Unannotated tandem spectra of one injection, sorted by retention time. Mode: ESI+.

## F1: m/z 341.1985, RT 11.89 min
97.0709 (63) 159.0930 (54) 204.9698 (55) 339.1865 (91) 341.1987 (999)

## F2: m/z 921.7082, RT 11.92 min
309.2662 (26) 310.2726 (13) 622.2797 (11) 625.2266 (19) 639.2722 (11) 640.2892 (16) 645.2667 (12) 646.2589 (9)
918.5991 (24) 921.7069 (999)

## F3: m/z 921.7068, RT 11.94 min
537.2253 (13) 580.2562 (12) 625.2165 (17) 639.2931 (20) 640.2910 (11) 643.2347 (12) 645.2718 (18) 646.2695 (20)
918.5888 (18) 921.7072 (999)

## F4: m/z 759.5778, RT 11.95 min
203.1580 (17) 255.1959 (24) 535.3280 (62) 536.3263 (16) 647.4487 (134) 648.4507 (41) 756.6129 (21) 757.5731 (34)
757.6411 (38) 759.5781 (999)

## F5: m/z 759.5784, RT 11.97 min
97.0674 (12) 161.1098 (12) 255.1974 (16) 383.3565 (17) 409.3743 (16) 535.3195 (51) 647.4514 (142) 648.4512 (73)
757.6281 (34) 759.5769 (999)

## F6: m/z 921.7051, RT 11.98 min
537.2292 (86) 625.2167 (153) 626.2154 (64) 639.2828 (84) 640.2872 (105) 645.2687 (295) 646.2666 (86) 918.5796 (152)
919.5901 (95) 921.7001 (999)

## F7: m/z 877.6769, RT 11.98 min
224.1786 (10) 593.2632 (12) 594.2863 (11) 595.2827 (48) 596.2980 (12) 742.5876 (9) 812.4543 (9) 873.5818 (13)
875.7805 (15) 877.6793 (999)

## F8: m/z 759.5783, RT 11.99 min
161.1083 (11) 203.1636 (8) 311.2628 (8) 535.3228 (35) 536.3217 (14) 647.4514 (151) 648.4570 (57) 649.4626 (11)
757.6312 (26) 759.5776 (999)

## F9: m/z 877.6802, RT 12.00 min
207.9739 (9) 594.2730 (19) 595.2794 (18) 596.2807 (16) 874.5813 (10) 874.7628 (9) 875.6384 (12) 875.7175 (10)
875.7699 (11) 877.6785 (999)

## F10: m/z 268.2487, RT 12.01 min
69.0337 (146) 83.0511 (150) 114.0986 (124) 184.1847 (90) 186.2005 (597) 224.2198 (106) 226.2331 (999) 227.2369 (110)
266.2317 (89) 268.2514 (145)

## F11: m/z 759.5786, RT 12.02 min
311.2633 (15) 349.1843 (21) 409.3780 (15) 535.3188 (40) 536.3303 (18) 647.4500 (171) 648.4550 (77) 649.4554 (17)
757.5903 (42) 759.5778 (999)

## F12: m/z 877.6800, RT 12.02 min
207.9784 (10) 224.1851 (15) 309.2685 (13) 594.2843 (11) 595.2732 (8) 811.4698 (10) 874.5800 (9) 874.7283 (20)
875.7296 (8) 877.6808 (999)

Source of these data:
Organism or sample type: Sarcophyton glaucum
MS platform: maXis
Extract: dichloromethane-methanol (1:1)
Material: soft coral, dried
Method: C18 reverse phase, ESI positive, maXis
Setting: marine, 5-30 m depth
Dataset: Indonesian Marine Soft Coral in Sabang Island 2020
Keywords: Diterpenoid, Cembrane, Sabang Island
Accession: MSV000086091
